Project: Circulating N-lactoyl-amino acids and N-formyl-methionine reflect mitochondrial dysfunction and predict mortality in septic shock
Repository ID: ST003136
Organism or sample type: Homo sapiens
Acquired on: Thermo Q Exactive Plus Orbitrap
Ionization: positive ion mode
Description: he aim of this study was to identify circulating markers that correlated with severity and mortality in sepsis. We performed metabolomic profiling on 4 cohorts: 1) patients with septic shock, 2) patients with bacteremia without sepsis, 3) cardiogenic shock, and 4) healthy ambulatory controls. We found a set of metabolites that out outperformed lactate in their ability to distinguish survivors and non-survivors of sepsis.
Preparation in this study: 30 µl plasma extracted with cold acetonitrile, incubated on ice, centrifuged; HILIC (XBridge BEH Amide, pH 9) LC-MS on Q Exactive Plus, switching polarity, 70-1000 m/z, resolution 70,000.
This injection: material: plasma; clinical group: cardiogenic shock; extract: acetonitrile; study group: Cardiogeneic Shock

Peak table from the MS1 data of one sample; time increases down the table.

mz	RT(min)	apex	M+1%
110.071	3.91	6.1e4	-
162.058	3.91	6.0e4	-
130.930	3.91	5.8e4	-
112.896	3.91	5.4e4	-
234.876	3.91	5.3e4	-
246.847	3.91	4.8e4	-
80.948	3.93	6.8e5	-
263.102	3.93	6.5e5	15
287.100	3.93	4.3e5	15
162.022	3.93	4.2e5	-
723.100	3.93	3.1e5	93
708.425	3.93	2.8e5	88
694.084	3.93	2.6e5	-
172.072	3.93	2.4e5	-
189.087	3.93	2.3e5	-
237.087	3.93	2.2e5	-
155.045	3.93	1.9e5	-
96.922	3.93	1.9e5	-
207.076	3.93	1.6e5	-
186.112	3.93	1.3e5	-
134.027	3.93	1.2e5	-
738.778	3.93	9.8e4	-
98.919	3.93	8.7e4	-
410.096	3.93	8.3e4	-
196.865	3.93	8.2e4	-
694.752	3.93	7.8e4	-
132.044	3.93	7.8e4	-
198.862	3.93	7.6e4	-
162.076	3.93	7.4e4	-
300.180	3.93	6.9e4	-
153.055	3.93	6.6e4	-
224.128	3.93	6.4e4	-
159.076	3.93	6.3e4	-
345.002	3.93	6.1e4	-
376.269	3.93	6.1e4	-
651.066	3.93	5.5e4	77
314.148	3.93	5.1e4	-
186.891	3.93	5.1e4	-
138.066	3.93	4.8e4	-
196.097	3.93	4.7e4	-
568.347	3.95	6.1e5	37
219.084	3.95	5.6e5	-
152.071	3.95	5.2e5	-
182.081	3.95	2.7e5	-
590.329	3.95	1.9e5	-
285.084	3.95	1.2e5	-
446.166	3.95	1.0e5	-
208.118	3.95	1.0e5	-
601.866	3.95	8.7e4	-
313.100	3.95	7.9e4	-
88.022	3.95	7.4e4	-
550.337	3.95	7.1e4	-
317.056	3.95	7.1e4	-
138.906	3.95	6.3e4	-
197.030	3.95	6.0e4	-
303.074	3.95	5.4e4	-
328.102	3.97	2.6e5	-
275.106	3.97	1.6e5	-
297.088	3.97	9.5e4	-
200.128	3.97	7.7e4	-
238.071	3.97	6.8e4	-
183.069	3.99	3.1e5	-
709.768	3.99	1.5e5	126
695.092	3.99	1.4e5	90
602.117	3.99	1.2e5	-
325.176	3.99	1.0e5	-
501.262	3.99	8.2e4	-
323.196	3.99	8.0e4	-
158.027	3.99	7.9e4	-
461.905	3.99	6.7e4	-
665.741	3.99	6.6e4	97
104.992	4.01	1.5e5	-
136.048	4.01	1.4e5	-
680.418	4.01	1.1e5	79
195.088	4.01	1.0e5	-
205.051	4.01	9.2e4	-
579.853	4.01	5.9e4	55
176.037	4.03	5.9e5	-
753.794	4.03	2.4e5	97
739.118	4.03	2.4e5	106
476.336	4.03	1.6e5	-
613.123	4.03	1.2e5	-
73.076	4.03	1.1e5	-
428.300	4.03	9.7e4	-
591.361	4.03	6.1e4	102
226.097	4.03	5.9e4	-
157.076	4.05	4.6e5	-
767.126	4.05	3.9e5	73
768.469	4.05	3.4e5	99
796.477	4.05	3.1e5	99
783.145	4.05	3.0e5	101
811.152	4.05	2.8e5	120
724.443	4.05	2.7e5	66
752.451	4.05	2.7e5	112
176.128	4.05	2.7e5	-
737.775	4.05	2.7e5	115
781.801	4.05	2.4e5	159
624.130	4.05	2.1e5	54
636.144	4.05	2.1e5	-
462.196	4.05	2.0e5	-
265.035	4.05	2.0e5	-
647.151	4.05	1.8e5	-
635.893	4.05	1.8e5	-
635.136	4.05	1.8e5	-
623.879	4.05	1.7e5	66
841.171	4.05	1.7e5	-
221.092	4.05	1.7e5	22
612.872	4.05	1.6e5	-
634.885	4.05	1.5e5	72
591.110	4.05	1.4e5	-
353.170	4.05	1.3e5	-
614.132	4.05	1.2e5	-
667.905	4.05	1.2e5	-
158.084	4.05	1.2e5	-
138.055	4.05	1.2e5	-
355.004	4.05	1.1e5	-
613.879	4.05	1.1e5	-
530.280	4.05	9.6e4	-
580.104	4.05	6.3e4	-
251.128	4.05	6.0e4	-
409.186	4.07	1.1e6	18
132.081	4.07	8.4e5	11
130.065	4.07	6.5e5	-
206.095	4.07	4.3e5	-
170.060	4.07	3.4e5	-
475.132	4.07	3.3e5	-
560.306	4.07	2.7e5	-
180.102	4.07	2.7e5	-
117.057	4.07	2.4e5	-
431.168	4.07	2.4e5	-
305.185	4.07	2.4e5	-
657.150	4.07	2.3e5	46
143.073	4.07	2.2e5	-
218.092	4.07	1.9e5	-
189.067	4.07	1.8e5	-
646.144	4.07	1.8e5	-
884.864	4.07	1.6e5	-
565.260	4.07	1.6e5	-
658.157	4.07	1.6e5	-
645.892	4.07	1.6e5	78
856.521	4.07	1.6e5	85
219.076	4.07	1.6e5	-
115.054	4.07	1.5e5	-
656.899	4.07	1.4e5	-
679.163	4.07	1.3e5	54
870.187	4.07	1.3e5	98
701.204	4.07	1.3e5	-
467.152	4.07	1.2e5	-
307.144	4.07	1.2e5	-
855.178	4.07	1.1e5	144
871.197	4.07	1.1e5	118
338.149	4.07	1.1e5	-
657.905	4.07	1.0e5	-
160.076	4.07	1.0e5	-
679.917	4.07	9.8e4	-
172.119	4.07	9.5e4	-
602.368	4.07	9.2e4	109
235.071	4.07	8.2e4	-
725.446	4.07	5.7e4	-
91.054	4.09	1.1e6	9
430.264	4.09	6.7e5	51
611.343	4.09	6.2e5	30
452.277	4.09	4.0e5	65
474.290	4.09	2.8e5	36
840.502	4.09	2.1e5	123
841.845	4.09	1.7e5	143
496.303	4.09	1.4e5	-
142.065	4.09	1.2e5	-
115.039	4.09	9.8e4	-
478.215	4.09	6.1e4	-
138.013	4.09	6.1e4	-
450.261	4.11	1.0e6	38
355.711	4.11	5.7e5	24
754.441	4.11	5.3e5	40
472.274	4.11	5.1e5	59
333.698	4.11	4.2e5	-
609.327	4.11	3.9e5	39
494.287	4.11	3.6e5	56
453.151	4.11	2.9e5	-
287.160	4.11	2.6e5	-
798.466	4.11	2.5e5	-
377.724	4.11	2.3e5	-
825.827	4.11	2.1e5	120
148.076	4.11	2.0e5	-
479.127	4.11	1.9e5	-
102.046	4.11	1.9e5	-
668.156	4.11	1.7e5	52
121.065	4.11	1.7e5	-
882.489	4.11	1.6e5	-
105.070	4.11	1.5e5	-
158.117	4.11	1.4e5	-
759.571	4.11	1.4e5	-
303.170	4.11	1.4e5	-
538.313	4.11	1.3e5	-
172.096	4.11	1.2e5	-
701.426	4.11	1.2e5	-
689.919	4.11	1.1e5	114
885.197	4.11	1.0e5	84
712.182	4.11	9.7e4	-
430.161	4.11	8.7e4	-
